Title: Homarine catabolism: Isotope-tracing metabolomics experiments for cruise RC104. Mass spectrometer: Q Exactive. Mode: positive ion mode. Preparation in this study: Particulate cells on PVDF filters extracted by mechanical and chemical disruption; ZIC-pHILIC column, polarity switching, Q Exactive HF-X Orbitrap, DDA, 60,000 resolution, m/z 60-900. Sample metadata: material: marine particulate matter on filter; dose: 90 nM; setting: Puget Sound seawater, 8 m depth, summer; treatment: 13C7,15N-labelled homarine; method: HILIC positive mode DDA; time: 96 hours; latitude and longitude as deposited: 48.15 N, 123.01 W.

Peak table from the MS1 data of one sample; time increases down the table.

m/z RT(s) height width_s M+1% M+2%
88.0889 1256 8.0e3 20 - -
109.0762 1256 7.7e3 68 - -
73.5323 1257 3.1e4 58 - -
142.0030 1257 9.2e3 79 - -
100.1124 1259 4.4e4 699 - -
200.0340 1259 8.9e3 53 - -
83.0392 1260 8.9e3 11 - -
141.0051 1262 8.7e3 36 - -
144.0308 1262 7.8e3 10 - -
237.0005 1263 1.6e4 369 - -
83.0380 1263 1.3e4 67 - -
279.1586 1263 1.2e4 287 - -
184.0371 1263 1.0e4 72 - -
451.8927 1263 8.9e3 26 - -
196.9750 1266 1.1e4 61 - -
147.0915 1266 1.1e4 69 - -
73.0778 1266 9.2e3 29 - -
234.1848 1266 8.6e3 29 - -
172.1159 1266 8.3e3 120 - -
243.2064 1266 8.3e3 8 - -
178.1224 1267 1.0e4 26 - -
222.9522 1267 9.6e3 262 - -
88.0890 1267 9.1e3 17 - -
558.9170 1267 9.0e3 38 - -
128.0706 1267 8.8e3 78 - -
260.9116 1267 8.4e3 65 - -
115.0601 1267 7.7e3 24 - -
542.9395 1268 9.9e3 80 - -
163.0751 1268 8.6e3 28 - -
406.9166 1268 8.0e3 35 - -
468.9046 1268 7.9e3 40 - -
142.0479 1270 1.5e4 19 - -
187.1261 1270 9.2e3 127 - -
229.1988 1271 9.8e3 28 - -
327.9433 1271 9.2e3 82 - -
201.0011 1271 8.6e3 63 - -
122.9698 1273 8.3e3 36 - -
495.8825 1273 7.7e3 31 - -
418.9512 1274 8.4e3 59 - -
453.9733 1276 1.2e4 24 - -
102.0552 1276 8.1e3 26 - -
186.1850 1277 1.0e4 32 - -
502.9140 1277 9.2e3 21 - -
140.0166 1277 8.1e3 56 - -
83.0176 1277 8.0e3 8 - -
183.0805 1277 7.8e3 36 - -
91.5427 1278 9.5e3 6 - -
123.3942 1278 9.0e3 19 - -
273.9392 1278 8.7e3 94 - -
161.9986 1280 1.0e4 19 - -
245.0196 1280 8.1e3 22 - -
179.0537 1281 8.0e3 38 - -
165.0637 1283 3.5e4 8 - -
198.0089 1284 3.7e4 42 - -
236.0736 1284 1.7e4 129 - -
439.9934 1284 8.0e3 18 - -
156.9825 1285 2.3e4 36 - -
177.0544 1285 1.8e4 221 - -
192.9537 1285 8.0e3 12 - -
239.9845 1287 2.8e4 422 - -
180.0727 1287 1.2e4 42 - -
73.0781 1287 8.3e3 8 - -
327.9433 1288 1.1e4 69 - -
225.9838 1288 9.4e3 141 - -
286.9850 1288 8.1e3 8 - -
197.9717 1289 1.1e4 32 - -
88.0887 1289 1.0e4 38 - -
319.1143 1289 9.9e3 35 - -
142.0474 1291 1.1e4 7 - -
261.9457 1292 1.7e4 108 - -
91.0295 1292 1.4e4 105 - -
87.0557 1292 9.6e3 53 - -
198.0006 1292 7.9e3 35 - -
157.1334 1295 8.6e3 36 - -
158.1538 1295 7.9e3 34 - -
183.0339 1296 7.9e3 26 - -
397.9704 1298 8.7e3 74 - -
165.0638 1299 3.4e4 11 - -
198.0090 1299 3.3e4 18 - -
125.0469 1299 7.9e3 55 - -
136.9497 1301 1.0e4 19 - -
362.9267 1301 1.0e4 104 - -
179.0635 1301 1.0e4 31 - -
151.1309 1301 9.0e3 45 - -
123.1122 1301 8.8e3 37 - -
112.0872 1301 8.5e3 59 - -
166.0717 1302 3.2e4 4 - -
97.0845 1302 1.3e4 179 - -
99.9709 1302 1.1e4 116 - -
121.9731 1302 9.7e3 39 - -
188.9231 1303 1.0e4 237 - -
111.5410 1305 9.7e3 50 - -
161.1071 1306 9.3e3 44 - -
168.0501 1307 8.9e3 8 - -
208.1695 1307 7.8e3 9 - -
142.0477 1311 1.4e4 6 - -
186.9438 1313 2.1e4 201 - -
74.0327 1313 9.4e3 21 - -
255.9620 1314 1.3e4 30 - -
497.9177 1314 1.0e4 78 - -
88.0890 1314 8.2e3 22 - -
289.9579 1316 8.4e3 104 - -
259.0202 1316 8.2e3 59 - -
101.0348 1317 1.2e4 64 - -
144.1017 1317 9.9e3 18 - -
397.9702 1317 9.5e3 19 - -
117.1023 1317 9.4e3 178 - -
242.9954 1317 8.7e3 48 - -
178.1224 1317 8.1e3 25 - -
181.1625 1317 7.9e3 41 - -
245.0196 1317 7.8e3 25 - -
142.0475 1318 1.4e4 7 - -
164.0532 1320 1.3e4 65 - -
74.0929 1320 1.1e4 61 - -
225.9838 1320 1.0e4 64 - -
139.0073 1320 9.9e3 55 - -
244.0234 1320 7.7e3 15 - -
165.0638 1321 3.5e4 20 - -
198.0088 1321 3.2e4 18 - -
390.9390 1321 1.2e4 58 - -
142.0478 1322 1.3e4 30 - -
180.0727 1322 1.3e4 39 - -
498.9142 1322 7.9e3 55 - -
74.1010 1324 1.1e4 61 - -
168.0500 1324 8.7e3 32 - -
179.0537 1324 8.1e3 29 - -
123.0315 1325 2.8e4 37 - -
145.1082 1325 1.6e4 47 - -
95.0859 1325 1.1e4 92 - -
153.0504 1325 1.1e4 86 - -
268.9767 1325 8.2e3 39 - -
123.0551 1325 7.8e3 28 - -
339.3445 1329 8.2e3 11 - -
346.9494 1330 1.5e4 202 - -
313.1427 1330 1.1e4 40 - -
229.1988 1330 9.0e3 39 - -
115.0601 1330 8.5e3 18 - -
330.9749 1330 8.0e3 16 - -
340.2670 1332 2.2e4 55 - -
200.0339 1332 8.7e3 33 - -
101.0793 1332 8.5e3 14 - -
122.9697 1332 8.2e3 19 - -
165.0637 1335 3.5e4 13 - -
157.1333 1335 8.3e3 13 - -
224.0364 1338 8.1e3 17 - -
109.0762 1338 8.0e3 8 - -
202.9213 1338 8.0e3 41 - -
166.0732 1339 8.0e3 56 - -
165.0637 1340 3.5e4 17 - -
238.9877 1340 2.2e4 373 - -
161.0959 1340 2.2e4 25 - -
273.2531 1340 1.7e4 68 - -
136.9497 1340 9.2e3 59 - -
234.1849 1340 9.1e3 32 - -
199.1690 1340 8.4e3 78 - -
495.8822 1340 7.9e3 43 - -
123.0316 1342 2.7e4 28 - -
239.9637 1342 2.7e4 241 - -
214.0693 1342 1.7e4 57 - -
196.9750 1342 9.7e3 73 - -
319.1143 1342 9.7e3 25 - -
72.0774 1342 9.6e3 62 - -
238.9504 1342 8.8e3 32 - -
112.0871 1342 8.2e3 13 - -
84.0118 1343 4.6e4 162 - -
198.0090 1345 4.1e4 47 - -
244.9342 1345 9.1e3 187 - -
339.3444 1345 8.5e3 21 - -
221.9865 1345 8.3e3 14 - -
128.9534 1346 2.1e4 364 - -
194.0844 1348 5.5e4 344 - -
123.0489 1348 3.2e4 62 - -
164.0800 1348 1.1e4 55 - -
139.0280 1348 1.1e4 57 - -
72.0852 1348 9.2e3 62 - -
243.2063 1348 8.4e3 21 - -
101.1076 1348 7.9e3 57 - -
147.0915 1349 9.1e3 49 - -
150.0265 1349 8.8e3 97 - -
237.9869 1350 5.6e4 441 - -
223.0962 1352 1.6e4 251 - -
154.0441 1353 4.6e4 771 - -
436.3415 1353 3.4e4 11 - -
142.9961 1354 8.1e3 40 - -
213.0982 1356 2.5e4 250 - -
141.0048 1356 9.1e3 44 - -
438.9970 1356 8.7e3 32 - -
238.0345 1356 8.5e3 14 - -
309.9533 1357 8.2e3 14 - -
226.0528 1357 7.9e3 72 - -
197.0166 1359 9.3e3 80 - -
406.9164 1359 8.8e3 49 - -
115.0948 1359 8.6e3 67 - -
244.1904 1359 8.3e3 13 - -
122.6880 1360 1.2e4 65 - -
123.3942 1360 1.0e4 59 - -
183.0339 1360 9.0e3 28 - -
183.0805 1361 8.2e3 26 - -
123.0551 1361 8.2e3 9 - -
221.9865 1363 8.2e3 9 - -
